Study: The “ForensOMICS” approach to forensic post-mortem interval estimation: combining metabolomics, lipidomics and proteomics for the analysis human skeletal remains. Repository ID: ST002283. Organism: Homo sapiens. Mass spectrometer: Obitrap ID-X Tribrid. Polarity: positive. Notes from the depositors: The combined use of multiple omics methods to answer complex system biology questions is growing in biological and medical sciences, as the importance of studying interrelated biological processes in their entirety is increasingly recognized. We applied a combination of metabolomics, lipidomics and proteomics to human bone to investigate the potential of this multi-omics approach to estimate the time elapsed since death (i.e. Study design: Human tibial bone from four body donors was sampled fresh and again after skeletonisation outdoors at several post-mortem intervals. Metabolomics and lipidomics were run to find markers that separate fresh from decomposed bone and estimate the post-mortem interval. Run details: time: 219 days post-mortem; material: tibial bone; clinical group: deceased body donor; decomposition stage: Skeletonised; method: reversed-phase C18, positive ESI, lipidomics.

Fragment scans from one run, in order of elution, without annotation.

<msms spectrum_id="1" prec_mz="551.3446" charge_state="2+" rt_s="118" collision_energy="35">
<m_z>105.0694 106.0728 131.0851 133.0854 173.4607 177.1116 225.1269 251.1424 329.1893 373.2158 876.5314 963.5660 980.5919 981.5965</m_z>
<h>999 33 30 103 59 43 68 82 83 48 45 81 359 86</h>
</msms>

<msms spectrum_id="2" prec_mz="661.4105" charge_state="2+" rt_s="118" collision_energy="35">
<m_z>133.0855 173.4576 173.4669 177.1117 225.1271 251.1424 329.1888 644.4670 661.4124 1096.6583 1128.8383 1183.6925 1200.7203 1201.7258</m_z>
<h>648 569 132 151 265 369 172 157 182 400 109 222 999 330</h>
</msms>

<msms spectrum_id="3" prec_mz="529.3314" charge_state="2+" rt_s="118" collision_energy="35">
<m_z>105.0695 133.0854 147.3596 173.4552 173.4646 177.1119 225.1268 251.1426 329.1894 373.2164 919.5355 936.5648 937.5683</m_z>
<h>999 127 47 33 63 36 75 75 95 49 77 320 74</h>
</msms>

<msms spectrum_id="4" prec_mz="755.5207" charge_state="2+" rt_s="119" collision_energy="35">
<m_z>159.0913 199.1801 227.1750 255.2313 258.1231 300.1702 371.2079 439.2702 484.2914 552.3539 569.3793 597.3747 682.4637 710.4586</m_z>
<h>74 60 73 81 145 68 183 40 168 45 48 185 75 999</h>
</msms>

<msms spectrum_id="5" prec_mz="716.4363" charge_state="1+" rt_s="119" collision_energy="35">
<m_z>87.0444 89.0601 105.0703 121.0653 131.0861 133.0865 147.0812 177.1131 225.1286 269.1553 373.2194 595.3514 699.4144 716.4418</m_z>
<h>65 437 999 177 93 415 221 179 363 102 167 255 194 99</h>
</msms>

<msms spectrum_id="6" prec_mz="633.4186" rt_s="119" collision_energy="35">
<m_z>106.9671 371.1633 469.4592 548.7609 633.4119</m_z>
<h>515 589 579 554 999</h>
</msms>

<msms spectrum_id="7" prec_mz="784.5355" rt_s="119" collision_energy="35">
<m_z>86.0962 170.1946 186.0685 215.2266 219.0544 468.2484 472.8457 711.4632</m_z>
<h>550 654 635 666 705 798 757 999</h>
</msms>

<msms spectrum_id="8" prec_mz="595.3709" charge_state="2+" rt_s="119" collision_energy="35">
<m_z>133.0855 147.3587 173.4575 173.4668 177.1118 225.1270 251.1428 329.1898 373.2159 947.5554 964.5802 1051.6144 1068.6442 1069.6515</m_z>
<h>441 200 301 95 109 274 304 199 171 116 271 147 999 241</h>
</msms>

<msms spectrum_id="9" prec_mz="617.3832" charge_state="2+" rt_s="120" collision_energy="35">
<m_z>133.0855 147.3448 147.3550 147.3648 147.3748 173.4601 177.1116 225.1265 251.1428 1008.6005 1009.6039 1032.2107 1112.6700 1113.6683</m_z>
<h>327 225 420 341 174 999 173 157 309 266 200 172 619 510</h>
</msms>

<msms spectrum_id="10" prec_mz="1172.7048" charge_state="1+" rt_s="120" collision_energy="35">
<m_z>131.0847 133.0858 147.0807 195.9964 215.9951 225.1274 251.1428 329.1894 373.1484 455.1718 594.0802 760.6220 1097.0398 1172.7083</m_z>
<h>315 592 266 255 302 300 999 606 360 316 326 348 362 637</h>
</msms>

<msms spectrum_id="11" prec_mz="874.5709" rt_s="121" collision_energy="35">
<m_z>125.9721 135.1560 227.1999 245.2415 462.9268 468.1755 518.6012 613.4368 651.4850 668.4984</m_z>
<h>32 32 999 50 50 54 70 63 59 51</h>
</msms>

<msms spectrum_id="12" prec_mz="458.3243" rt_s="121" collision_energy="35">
<m_z>71.0855 84.8869 87.0437 89.0594 91.0539 107.0850 121.0645 123.1163 133.0854</m_z>
<h>999 406 511 892 526 453 660 474 671</h>
</msms>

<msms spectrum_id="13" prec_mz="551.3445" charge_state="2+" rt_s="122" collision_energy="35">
<m_z>105.0695 131.0853 133.0856 173.4548 173.4643 177.1120 225.1270 251.1421 329.1888 373.2160 876.5332 963.5629 980.5911 981.5938</m_z>
<h>999 37 123 63 155 44 51 88 56 54 45 71 311 113</h>
</msms>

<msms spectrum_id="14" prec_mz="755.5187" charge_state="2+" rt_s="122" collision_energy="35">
<m_z>133.0854 159.0911 199.1797 227.1747 255.2310 258.1229 300.1701 371.2076 484.2910 552.3535 569.3792 597.3745 682.4628 710.4581</m_z>
<h>48 54 54 79 54 156 49 192 158 51 53 201 61 999</h>
</msms>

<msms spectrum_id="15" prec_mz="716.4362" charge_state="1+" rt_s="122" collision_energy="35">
<m_z>89.0600 105.0703 121.0652 131.0863 133.0865 147.0811 177.1130 225.1285 251.1443 269.1548 373.2191 595.3510 699.4145 716.4413</m_z>
<h>526 999 139 77 574 191 183 305 68 103 175 281 168 132</h>
</msms>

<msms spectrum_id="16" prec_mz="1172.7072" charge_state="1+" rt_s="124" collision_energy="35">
<m_z>133.0851 149.1864 173.0375 352.2752 432.5321 820.1296 1153.0363 1172.7115</m_z>
<h>628 650 589 644 789 753 760 999</h>
</msms>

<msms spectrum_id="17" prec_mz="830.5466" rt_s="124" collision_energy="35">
<m_z>185.1279 199.1799 227.1747 227.1999 233.1642 261.1591 298.2117 514.3446 559.3675 672.4510 757.5396 767.5244 784.5311 785.5349</m_z>
<h>78 71 99 157 88 108 86 57 72 204 163 71 58 999</h>
</msms>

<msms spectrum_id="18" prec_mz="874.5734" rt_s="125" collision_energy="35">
<m_z>94.9557 154.8237 201.1668 202.0537 217.9460 217.9769 227.2001 231.2101 238.2484 277.3137 473.5559 604.9129 828.4940</m_z>
<h>74 102 107 111 116 112 999 127 120 121 155 124 223</h>
</msms>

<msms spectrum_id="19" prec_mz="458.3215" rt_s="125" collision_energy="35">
<m_z>71.0854 75.0499 76.0629 89.0596 95.0556 111.1381 121.0644 133.0857 158.0096 165.0901 304.2996 421.7916 440.2246 458.3223</m_z>
<h>999 479 412 983 449 387 797 576 447 438 522 495 539 604</h>
</msms>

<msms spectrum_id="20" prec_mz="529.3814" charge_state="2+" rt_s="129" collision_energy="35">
<m_z>105.0695 117.0906 133.0855 173.4624 177.1116 221.1377 230.7427 244.1989 323.7154 396.4518 428.9368 474.0203 504.2639 512.3847</m_z>
<h>267 154 917 999 437 266 153 151 138 155 145 176 147 146</h>
</msms>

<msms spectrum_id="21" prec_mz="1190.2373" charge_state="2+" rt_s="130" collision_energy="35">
<m_z>173.4621 187.1072 376.2228 618.3482 622.8677 731.4311 862.4694 863.4728 913.5645 949.0812 975.5530 1041.1439 1074.6230 1173.6877</m_z>
<h>800 528 501 733 414 999 903 500 378 421 450 379 482 364</h>
</msms>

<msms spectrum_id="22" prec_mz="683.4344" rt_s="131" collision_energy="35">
<m_z>87.0438 89.0593 133.0854 154.1247 278.3478 301.9001 683.4323</m_z>
<h>73 187 160 57 51 49 999</h>
</msms>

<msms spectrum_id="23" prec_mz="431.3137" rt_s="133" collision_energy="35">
<m_z>99.0327 133.1739 164.9205 294.8770 431.3120</m_z>
<h>707 594 999 776 746</h>
</msms>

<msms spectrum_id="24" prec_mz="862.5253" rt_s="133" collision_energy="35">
<m_z>139.1227 155.1914 183.8814 192.1846 201.8213 212.7588 218.1132 255.2314 387.1970 651.5132 830.5011</m_z>
<h>279 249 302 299 306 305 386 864 658 321 999</h>
</msms>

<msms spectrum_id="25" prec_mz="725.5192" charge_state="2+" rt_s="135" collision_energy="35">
<m_z>133.0856 173.4549 173.4644 177.1117 221.1378 283.2638 296.1626 353.2186 678.1762 691.5345 709.5425 717.5052 960.5958 1285.8033</m_z>
<h>801 413 999 435 265 124 140 146 117 220 145 130 133 135</h>
</msms>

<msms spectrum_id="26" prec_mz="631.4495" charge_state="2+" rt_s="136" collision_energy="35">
<m_z>120.0811 130.2069 133.0855 142.9362 173.4613 199.1241 279.4186 291.6425 303.1536 324.8911 339.5436 381.2670 580.5214 1132.5438</m_z>
<h>51 67 111 52 999 71 73 73 69 77 67 76 91 81</h>
</msms>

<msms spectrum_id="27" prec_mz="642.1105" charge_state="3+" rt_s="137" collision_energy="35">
<m_z>162.1013 173.4595 177.1117 221.1378 241.2162 276.7156 295.2265 356.0749 415.2499 447.3851 718.4982</m_z>
<h>76 999 381 190 166 83 160 101 93 80 96</h>
</msms>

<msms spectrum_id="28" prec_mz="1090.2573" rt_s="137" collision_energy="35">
<m_z>105.0141 107.1159 110.0219 149.8115 156.8289 204.2453 210.7700 267.7594 352.6510 572.3882 675.3784 738.1305 813.5562</m_z>
<h>485 431 491 704 708 743 652 855 809 927 840 886 999</h>
</msms>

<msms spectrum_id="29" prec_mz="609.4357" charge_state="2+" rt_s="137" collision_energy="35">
<m_z>133.0856 147.3546 147.3636 147.3747 147.3836 173.4618 177.1114 289.4532 409.9491 422.4872 445.7901 562.4385 751.5386 1148.5524</m_z>
<h>232 373 287 172 167 999 178 149 159 167 145 152 154 164</h>
</msms>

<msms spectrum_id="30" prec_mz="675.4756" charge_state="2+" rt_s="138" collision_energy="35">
<m_z>133.0856 147.3388 147.3483 147.3583 147.3684 151.2760 173.4630 177.1117 184.0736 224.8019 393.4732 396.6423 678.6759 743.3716</m_z>
<h>193 186 194 633 265 162 999 168 161 167 164 170 176 191</h>
</msms>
